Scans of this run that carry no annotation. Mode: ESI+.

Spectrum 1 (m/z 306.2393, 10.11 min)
masses = [306.240,304.299,303.278,212.237,149.105,136.097,105.068,213.239,150.115,95.082]
heights = [100,36,36,24,9,8,7,5,5,5]

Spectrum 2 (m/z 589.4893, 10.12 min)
masses = [306.240,307.244,318.240,213.159,261.160,319.244,374.242,308.248]
heights = [100,19,12,4,3,3,3,3]

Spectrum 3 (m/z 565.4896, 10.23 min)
masses = [294.242,204.951,213.160,540.212,144.081,279.896,315.919,371.163,561.366,141.114]
heights = [100,48,46,43,41,40,37,35,35,35]

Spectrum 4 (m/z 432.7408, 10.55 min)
masses = [432.741,374.219,373.219,316.677,95.084,373.720,375.217,317.677,317.176,374.721]
heights = [100,67,62,44,34,33,31,29,25,21]

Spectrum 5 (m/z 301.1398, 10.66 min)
masses = [238.254,280.300,95.084,240.269,109.100,144.079,281.303,97.098,138.136,111.115]
heights = [100,60,50,41,26,23,19,18,18,17]

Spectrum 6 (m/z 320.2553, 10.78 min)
masses = [320.255,144.080,184.889,109.101,124.077,172.167,97.028,281.053,217.876,107.085]
heights = [100,20,16,16,11,11,11,11,10,10]

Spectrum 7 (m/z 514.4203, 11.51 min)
masses = [258.279,240.268,371.363,239.139,259.282,241.271,372.366,353.352,211.144,126.053]
heights = [100,78,55,45,19,16,14,11,10,9]

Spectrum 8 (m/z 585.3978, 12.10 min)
masses = [320.257,196.134,226.949,157.133,267.166,319.240,199.179,380.253,129.987,451.290]
heights = [100,29,21,21,21,19,18,17,15,15]

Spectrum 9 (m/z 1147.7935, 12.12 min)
masses = [292.225,1147.808,227.175,298.210,226.952,427.302,411.295,485.343,606.429,428.307]
heights = [100,60,43,36,30,26,23,21,20,19]

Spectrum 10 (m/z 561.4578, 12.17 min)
masses = [292.223,326.242,226.952,107.965,249.158,371.325,327.242,141.112,213.161,250.122]
heights = [100,92,44,29,28,26,23,20,19,17]

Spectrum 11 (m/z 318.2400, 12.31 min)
masses = [318.240,184.886,95.084,105.031,147.041,175.073,182.163,233.871,269.895,234.223]
heights = [100,40,36,25,25,24,24,24,21,21]

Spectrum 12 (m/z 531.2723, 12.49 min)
masses = [119.084,141.112,120.087,263.127,133.063]
heights = [100,13,10,10,10]

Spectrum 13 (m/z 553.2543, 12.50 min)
masses = [553.256,119.084,120.088,419.183,133.064,263.128,264.131,134.068,532.276,121.090]
heights = [100,47,17,6,4,4,3,3,2,2]

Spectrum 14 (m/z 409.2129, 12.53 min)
masses = [133.084,409.211,195.122,105.069,95.083,353.270,152.097,123.941,97.061,221.199]
heights = [100,92,78,67,35,28,26,23,23,23]

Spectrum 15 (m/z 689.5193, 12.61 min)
masses = [354.269,353.265,355.272,359.244,360.243,356.275,359.746,313.273,239.236,524.383]
heights = [100,69,60,21,9,9,9,8,7,5]

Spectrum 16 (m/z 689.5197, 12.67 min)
masses = [354.268,353.266,355.273,359.244,226.951,524.383,359.745,541.316,313.271,295.117]
heights = [100,69,52,41,41,18,17,17,15,14]

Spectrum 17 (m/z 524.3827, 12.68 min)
masses = [327.201,359.244,129.986,353.266,359.747,107.965,239.237,328.206,313.274,197.975]
heights = [100,95,45,44,40,37,37,36,34,34]

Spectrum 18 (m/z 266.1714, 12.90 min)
masses = [263.248,109.074,264.250,121.075,108.066,110.078,248.223,122.083,124.111,235.205]
heights = [100,85,24,22,19,7,7,6,6,6]

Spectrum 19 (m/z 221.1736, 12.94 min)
masses = [96.936,137.964,132.958,97.944,141.936,107.048,135.971,135.118,103.050,107.085]
heights = [100,58,39,36,32,29,26,23,22,22]

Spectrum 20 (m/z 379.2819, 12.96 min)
masses = [107.963,379.281,106.949,276.939,184.891,102.061,158.966,332.886,97.100,173.134]
heights = [100,89,50,39,37,35,35,31,30,30]

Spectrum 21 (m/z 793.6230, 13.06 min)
masses = [221.175,250.177,266.173,222.179,206.151,362.303,408.309,251.181,220.167,178.119]
heights = [100,75,22,16,10,9,9,8,7,6]

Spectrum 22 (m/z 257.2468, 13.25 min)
masses = [183.091,97.098,103.074,236.235,192.091,156.080,207.119,244.768,184.092,122.011]
heights = [100,40,39,32,30,28,26,24,22,21]

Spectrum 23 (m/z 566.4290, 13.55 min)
masses = [226.951,362.926,294.940,430.912,158.963,99.080,133.085,206.140,243.947,177.114]
heights = [100,25,15,15,12,6,6,5,5,4]

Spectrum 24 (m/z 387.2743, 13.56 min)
masses = [368.387,385.291,338.380,143.058,369.394,184.890,383.274,112.087,387.276,135.045]
heights = [100,71,44,37,34,29,28,26,26,24]

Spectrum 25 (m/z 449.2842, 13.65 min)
masses = [381.297,335.202,382.300,127.034,408.241,449.291,184.207,129.109,212.048,446.294]
heights = [100,44,35,28,27,27,24,24,23,23]

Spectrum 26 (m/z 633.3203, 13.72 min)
masses = [633.322,119.084,226.952,120.088,158.964,580.316,133.064,134.068,129.052,127.077]
heights = [100,69,24,20,12,7,7,5,4,4]

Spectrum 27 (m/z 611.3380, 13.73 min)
masses = [119.084,609.339,329.234,183.174,283.267,129.054,120.088,224.202,133.088,111.044]
heights = [100,76,47,29,26,22,22,21,21,21]

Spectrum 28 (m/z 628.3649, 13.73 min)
masses = [119.085,226.950,625.304,158.964,133.083,129.052,268.132,625.346,133.064,129.985]
heights = [100,17,16,15,14,13,12,11,11,10]

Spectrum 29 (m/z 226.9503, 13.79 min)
masses = [96.936,114.946,117.056,144.080,118.064,130.063,132.957,145.090,96.079,131.071]
heights = [100,96,91,86,68,66,59,54,46,43]

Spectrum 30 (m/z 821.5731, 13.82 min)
masses = [141.112,119.084,112.085,722.499,681.471,682.475,723.504,142.114,120.088,98.070]
heights = [100,54,25,16,14,8,6,6,6,5]

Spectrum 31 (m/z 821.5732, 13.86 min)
masses = [141.112,119.084,112.085,722.497,681.472,723.501,142.114,120.087,679.455,98.069]
heights = [100,58,34,16,14,8,7,6,6,5]

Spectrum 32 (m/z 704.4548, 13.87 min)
masses = [704.457,119.084,120.088,226.951,158.964,683.482,129.054,430.915,121.089,563.506]
heights = [100,50,18,16,5,4,3,3,3,3]

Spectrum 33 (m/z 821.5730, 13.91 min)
masses = [141.112,119.084,112.085,722.499,681.472,142.115,723.503,120.088,682.475,98.070]
heights = [100,51,35,16,15,7,7,6,6,5]

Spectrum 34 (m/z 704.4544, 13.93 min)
masses = [704.457,119.084,120.088,226.951,683.479,158.964,135.079,129.054,362.926,121.092]
heights = [100,45,15,7,4,3,2,2,2,2]

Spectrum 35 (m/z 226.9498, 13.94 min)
masses = [96.936,114.947,141.935,155.974,131.072,117.057,144.081,137.962,97.943,130.064]
heights = [100,52,42,42,39,36,35,32,30,25]

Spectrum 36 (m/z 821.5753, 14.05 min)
masses = [141.112,119.084,112.085,681.471,722.498,723.502,682.477,142.115,98.069,120.087]
heights = [100,50,32,16,16,8,6,6,5,5]

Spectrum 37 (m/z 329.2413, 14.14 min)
masses = [329.243,326.376,149.059,107.083,285.281,95.083,327.391,105.070,135.116,287.212]
heights = [100,44,39,38,31,19,18,17,17,17]

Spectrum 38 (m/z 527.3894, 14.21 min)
masses = [527.391,141.112,112.085,312.298,226.951,311.294,133.084,142.115]
heights = [100,53,10,5,4,2,2,2]

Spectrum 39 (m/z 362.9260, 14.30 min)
masses = [360.323,158.964,361.329,226.950,361.144,151.096,251.125,184.889]
heights = [100,32,29,10,6,4,4,3]

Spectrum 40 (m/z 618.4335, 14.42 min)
masses = [133.085,615.457,177.113,606.940,618.437,615.579,607.446,615.957,609.421,188.103]
heights = [100,74,66,57,55,41,39,33,33,30]

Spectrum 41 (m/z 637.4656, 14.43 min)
masses = [226.951,634.566,362.926,635.569,430.915,158.964,119.084,491.337,357.264,211.205]
heights = [100,37,30,22,17,16,12,12,8,8]

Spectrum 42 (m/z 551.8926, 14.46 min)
masses = [133.084,551.893,177.112,540.901,543.379,541.404,166.090,549.415,144.076,543.883]
heights = [100,99,82,64,60,48,47,46,41,40]

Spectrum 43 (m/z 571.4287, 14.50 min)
masses = [226.950,371.225,133.084,158.965,177.111,185.079,249.134,362.928,129.986,227.956]
heights = [100,67,33,33,31,27,22,21,15,15]

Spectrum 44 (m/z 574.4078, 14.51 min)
masses = [133.086,205.107,177.113,129.986,265.962,134.088,371.229,195.122,571.412,462.226]
heights = [100,70,68,51,50,45,44,40,39,37]

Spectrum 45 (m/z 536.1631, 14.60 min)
masses = [281.051,299.062,147.065,149.044,415.037,282.050,300.062,503.107,326.964,283.047]
heights = [100,85,46,44,34,31,27,21,21,21]

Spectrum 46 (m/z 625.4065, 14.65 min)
masses = [226.951,119.085,158.965,133.084,607.388,495.264,129.986,265.965,216.925,352.894]
heights = [100,41,32,31,27,27,24,24,19,19]

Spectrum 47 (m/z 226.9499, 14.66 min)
masses = [117.056,118.063,145.087,130.063,144.079,96.936,106.064,114.089,132.083,119.071]
heights = [100,80,80,78,78,54,53,51,45,38]

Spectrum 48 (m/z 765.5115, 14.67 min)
masses = [226.951,158.964,141.112,362.924,119.083,430.912,112.085,762.510,216.921,101.068]
heights = [100,49,44,28,20,19,19,15,13,11]

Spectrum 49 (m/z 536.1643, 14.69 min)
masses = [281.051,226.950,129.986,265.962,299.061,158.964,147.064,415.035,149.043,133.084]
heights = [100,94,81,76,53,48,30,30,25,24]

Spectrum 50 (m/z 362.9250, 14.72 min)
masses = [158.964,226.950,361.145,184.888,141.111,105.034,360.327,117.015,106.034,133.085]
heights = [100,36,15,7,6,6,5,5,4,4]

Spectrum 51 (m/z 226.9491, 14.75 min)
masses = [117.055,130.064,131.071,144.080,118.063,95.083,106.062,137.962,182.957,138.974]
heights = [100,88,47,39,32,25,19,17,16,15]

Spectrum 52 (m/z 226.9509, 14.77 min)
masses = [144.080,117.056,118.063,130.065,145.084,96.935,225.105,172.110,157.972,131.070]
heights = [100,97,77,60,49,43,20,20,17,16]

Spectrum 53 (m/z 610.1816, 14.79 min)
masses = [355.070,221.084,356.070,281.051,357.068,149.043,147.064,266.999,299.062,239.095]
heights = [100,33,32,23,19,18,17,17,16,16]

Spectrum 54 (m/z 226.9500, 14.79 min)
masses = [130.064,144.079,118.063,117.056,145.087,114.090,130.101,113.941,108.984,195.094]
heights = [100,79,69,48,31,26,25,23,20,19]

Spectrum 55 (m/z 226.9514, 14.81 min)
masses = [118.065,144.080,130.063,117.056,145.088,158.964,105.067,131.069,96.080,214.054]
heights = [100,87,73,69,48,31,29,28,24,24]

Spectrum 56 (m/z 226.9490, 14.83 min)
masses = [117.055,144.079,118.062,130.064,153.954,145.086,126.961,124.033,147.100,182.082]
heights = [100,64,60,50,36,31,28,26,25,25]

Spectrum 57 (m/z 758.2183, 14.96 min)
masses = [281.050,299.061,355.069,221.084,503.107,429.089,149.044,341.018,147.064,415.036]
heights = [100,81,62,53,47,46,43,38,37,34]

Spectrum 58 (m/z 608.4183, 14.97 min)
masses = [608.419,265.961,226.952,158.964,129.986,355.071,197.976,605.419,531.378,281.051]
heights = [100,20,15,9,9,8,4,4,4,4]

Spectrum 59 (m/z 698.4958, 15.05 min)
masses = [226.951,119.084,362.338,362.927,158.964,430.913,385.293,294.938,239.237,694.570]
heights = [100,44,20,17,16,12,9,8,6,6]

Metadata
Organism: Xenorhabdus
Acquired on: impact
Preparation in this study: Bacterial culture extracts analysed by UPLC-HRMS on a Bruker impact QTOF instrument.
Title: Xenorhabdus Photorhabdus GoetheUni
Tags: Xenorhabdus, Photorhabus
